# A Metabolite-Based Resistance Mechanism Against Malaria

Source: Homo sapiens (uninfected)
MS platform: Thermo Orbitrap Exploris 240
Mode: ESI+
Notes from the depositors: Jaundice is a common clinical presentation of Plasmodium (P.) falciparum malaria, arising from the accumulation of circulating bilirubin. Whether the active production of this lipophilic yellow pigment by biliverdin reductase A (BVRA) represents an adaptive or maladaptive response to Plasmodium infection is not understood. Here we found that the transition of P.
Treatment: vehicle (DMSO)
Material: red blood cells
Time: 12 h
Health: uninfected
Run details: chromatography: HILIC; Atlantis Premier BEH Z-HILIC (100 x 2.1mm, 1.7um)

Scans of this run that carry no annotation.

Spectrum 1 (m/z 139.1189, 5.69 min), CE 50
MZ	rel. int.
47.053	8
74.087	14
92.110	100
139.122	9

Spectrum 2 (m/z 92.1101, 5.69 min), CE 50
MZ	rel. int.
44.049	20
47.053	67
58.086	8
74.087	79
92.110	100

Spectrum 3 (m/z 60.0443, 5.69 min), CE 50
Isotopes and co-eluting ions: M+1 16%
MZ	rel. int.
42.034	2
43.018	36
60.044	100

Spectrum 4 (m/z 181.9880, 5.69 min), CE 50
MZ	rel. int.
71.181	59
73.396	55
78.243	61
85.552	70
96.972	100

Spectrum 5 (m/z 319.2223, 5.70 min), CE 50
MZ	rel. int.
91.799	35
95.307	46
144.830	33
176.128	100

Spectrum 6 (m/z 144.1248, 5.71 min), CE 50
MZ	rel. int.
58.065	100
72.081	8
84.081	82
102.055	9
144.125	12

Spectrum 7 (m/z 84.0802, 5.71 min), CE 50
MZ	rel. int.
42.034	90
53.914	25
84.081	100

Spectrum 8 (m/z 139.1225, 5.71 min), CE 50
MZ	rel. int.
47.053	9
74.087	15
92.110	100
139.123	12

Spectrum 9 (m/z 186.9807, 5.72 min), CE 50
MZ	rel. int.
95.269	74
118.967	88
119.975	100
127.945	53

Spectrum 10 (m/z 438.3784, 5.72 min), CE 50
MZ	rel. int.
53.546	52
59.984	53
61.213	47
67.692	47
89.060	100
109.326	49
193.618	48

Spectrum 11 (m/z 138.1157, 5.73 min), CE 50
MZ	rel. int.
91.107	100
91.114	49
92.110	73

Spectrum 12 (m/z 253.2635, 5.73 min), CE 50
MZ	rel. int.
51.109	22
60.856	19
69.215	19
91.029	27
94.801	25
179.726	19
202.132	20
253.265	100

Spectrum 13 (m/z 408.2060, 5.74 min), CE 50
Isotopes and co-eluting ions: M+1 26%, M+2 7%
MZ	rel. int.
122.071	100
144.102	89
172.801	35
242.168	31

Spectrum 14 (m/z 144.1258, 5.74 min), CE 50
MZ	rel. int.
58.065	100
84.081	78
102.055	11
144.126	9

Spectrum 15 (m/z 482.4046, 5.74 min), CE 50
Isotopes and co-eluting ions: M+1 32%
MZ	rel. int.
60.936	38
89.060	100
90.805	38
91.640	37
302.571	38
327.364	35

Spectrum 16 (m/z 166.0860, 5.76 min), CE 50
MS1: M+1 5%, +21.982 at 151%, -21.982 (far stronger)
MZ	rel. int.
41.014	11
53.917	11
120.081	85
166.084	100

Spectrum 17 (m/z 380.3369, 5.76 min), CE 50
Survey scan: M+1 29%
MZ	rel. int.
67.010	78
73.986	73
74.589	82
79.715	83
94.646	77
108.602	73
110.391	71
115.221	100
131.981	89

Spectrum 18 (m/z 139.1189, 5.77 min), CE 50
MZ	rel. int.
47.053	9
74.087	17
92.110	100
121.040	6

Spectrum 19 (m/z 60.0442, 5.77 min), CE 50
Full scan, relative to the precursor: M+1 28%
MZ	rel. int.
42.034	3
43.018	38
60.044	100

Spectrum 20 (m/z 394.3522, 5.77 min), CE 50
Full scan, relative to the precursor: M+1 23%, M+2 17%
MZ	rel. int.
87.513	100
354.278	92

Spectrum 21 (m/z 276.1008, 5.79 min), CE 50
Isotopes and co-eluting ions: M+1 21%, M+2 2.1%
MZ	rel. int.
50.342	79
56.484	71
69.755	78
110.675	81
132.833	79
154.767	88
201.089	100

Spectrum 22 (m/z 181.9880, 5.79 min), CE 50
MZ	rel. int.
41.248	88
50.281	77
50.457	71
57.650	89
71.228	72
96.972	100
112.230	76
117.164	88
178.672	75

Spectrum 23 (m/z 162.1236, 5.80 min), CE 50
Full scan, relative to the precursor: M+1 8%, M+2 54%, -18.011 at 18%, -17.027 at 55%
MZ	rel. int.
46.334	87
65.189	85
103.698	100

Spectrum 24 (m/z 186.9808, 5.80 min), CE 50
MZ	rel. int.
86.027	48
119.975	100
169.103	60

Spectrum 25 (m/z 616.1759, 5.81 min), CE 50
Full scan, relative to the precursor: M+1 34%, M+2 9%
MZ	rel. int.
368.824	5
373.085	5
416.460	5
447.041	5
460.046	5
468.104	6
482.120	8
483.128	14
497.142	44
498.148	74
499.829	5
557.162	80
616.176	100

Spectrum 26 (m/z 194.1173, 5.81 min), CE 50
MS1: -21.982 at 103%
MZ	rel. int.
58.065	29
63.086	7
107.049	20
135.044	100
194.117	43

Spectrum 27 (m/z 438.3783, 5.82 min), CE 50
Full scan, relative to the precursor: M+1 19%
MZ	rel. int.
65.905	87
100.973	91
177.845	98
229.992	100

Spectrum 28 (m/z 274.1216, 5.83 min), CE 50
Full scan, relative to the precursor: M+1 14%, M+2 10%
MZ	rel. int.
52.142	34
72.665	36
75.472	34
95.061	66
95.207	40
131.461	31
139.033	100
223.188	38

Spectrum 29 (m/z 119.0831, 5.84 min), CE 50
MZ	rel. int.
58.065	36
59.069	44
59.073	76
60.076	100

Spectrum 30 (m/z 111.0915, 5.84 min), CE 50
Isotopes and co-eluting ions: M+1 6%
MZ	rel. int.
70.065	18
111.092	100

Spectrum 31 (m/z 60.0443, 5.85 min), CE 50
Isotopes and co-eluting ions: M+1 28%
MZ	rel. int.
42.034	2
43.018	38
60.044	100

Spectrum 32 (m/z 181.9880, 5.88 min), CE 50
MZ	rel. int.
42.319	91
46.326	95
54.780	84
55.945	97
96.972	100

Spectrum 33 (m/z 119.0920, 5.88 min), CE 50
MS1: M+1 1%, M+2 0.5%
MZ	rel. int.
58.065	4
59.069	5
59.073	9
60.076	13
119.090	100

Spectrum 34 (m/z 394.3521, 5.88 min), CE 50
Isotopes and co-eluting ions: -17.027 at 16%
MZ	rel. int.
94.819	96
108.942	94
350.578	100

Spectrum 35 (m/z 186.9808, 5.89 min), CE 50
MZ	rel. int.
96.052	39
119.975	100
142.991	52
169.106	45

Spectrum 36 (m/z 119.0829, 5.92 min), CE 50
MZ	rel. int.
58.065	39
59.069	46
59.073	79
60.076	100

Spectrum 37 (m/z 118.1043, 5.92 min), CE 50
MZ	rel. int.
58.065	44
59.073	100

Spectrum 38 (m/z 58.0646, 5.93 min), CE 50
MZ	rel. int.
42.034	6
43.018	100

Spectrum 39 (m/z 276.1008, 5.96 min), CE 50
MZ	rel. int.
96.384	42
123.506	42
200.085	100

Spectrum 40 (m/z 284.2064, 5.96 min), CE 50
MZ	rel. int.
61.935	87
68.368	76
78.597	82
79.835	83
104.294	90
115.143	100
213.610	90

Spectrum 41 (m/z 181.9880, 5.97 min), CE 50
MZ	rel. int.
54.372	73
75.242	66
96.972	100
100.263	76
105.277	97
140.961	82

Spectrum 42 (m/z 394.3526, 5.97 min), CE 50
MZ	rel. int.
73.937	100
78.747	91
94.620	87

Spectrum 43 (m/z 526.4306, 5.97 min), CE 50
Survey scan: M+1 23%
MZ	rel. int.
70.361	65
89.060	100
211.388	74
503.287	80

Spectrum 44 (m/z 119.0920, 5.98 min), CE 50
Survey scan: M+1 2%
MZ	rel. int.
58.065	4
59.069	6
59.073	9
60.076	13
119.090	100

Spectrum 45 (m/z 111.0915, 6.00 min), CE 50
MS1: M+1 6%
MZ	rel. int.
70.065	20
111.092	100

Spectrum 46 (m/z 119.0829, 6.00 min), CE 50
MZ	rel. int.
58.065	35
59.069	43
59.073	74
60.076	100

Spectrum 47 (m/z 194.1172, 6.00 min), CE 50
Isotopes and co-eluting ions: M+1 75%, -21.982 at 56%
MZ	rel. int.
58.065	32
107.049	27
135.044	100
148.113	10
194.118	77

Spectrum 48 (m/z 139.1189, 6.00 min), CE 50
MZ	rel. int.
55.067	10
65.094	11
92.110	100
111.092	15
121.040	13

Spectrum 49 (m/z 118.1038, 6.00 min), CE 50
MZ	rel. int.
58.065	45
59.073	100

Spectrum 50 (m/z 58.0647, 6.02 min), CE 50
MZ	rel. int.
42.034	6
43.018	100

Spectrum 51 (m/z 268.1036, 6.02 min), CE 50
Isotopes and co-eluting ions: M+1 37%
MZ	rel. int.
51.151	12
81.308	15
83.459	12
122.123	12
129.112	14
136.062	100

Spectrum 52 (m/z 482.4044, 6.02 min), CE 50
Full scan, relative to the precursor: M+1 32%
MZ	rel. int.
89.060	100
95.974	60
109.938	62
212.085	58
221.159	61
338.713	58
381.358	51

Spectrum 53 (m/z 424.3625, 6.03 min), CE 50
MZ	rel. int.
86.181	85
93.308	78
97.664	100
194.194	95
283.501	87
327.871	78

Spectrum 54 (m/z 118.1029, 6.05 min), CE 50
MZ	rel. int.
58.065	46
59.073	100

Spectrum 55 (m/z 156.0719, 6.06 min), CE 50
MZ	rel. int.
40.047	8
58.949	9
60.057	100
63.017	61
74.097	20
107.066	10
109.063	36
112.053	8
130.063	20
138.049	31
156.073	7

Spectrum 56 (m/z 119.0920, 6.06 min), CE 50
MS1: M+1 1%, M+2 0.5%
MZ	rel. int.
58.065	5
59.068	5
59.073	9
60.076	13
119.090	100

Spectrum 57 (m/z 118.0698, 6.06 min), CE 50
MZ	rel. int.
58.065	43
59.073	100

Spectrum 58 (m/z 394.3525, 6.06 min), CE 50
MZ	rel. int.
65.282	87
70.848	95
84.643	88
207.183	93
278.193	100
305.275	89

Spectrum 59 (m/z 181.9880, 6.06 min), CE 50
MZ	rel. int.
48.045	83
66.065	83
102.882	88
177.121	100

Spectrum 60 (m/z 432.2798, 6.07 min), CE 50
MZ	rel. int.
61.092	93
365.626	100
369.657	99
425.288	84
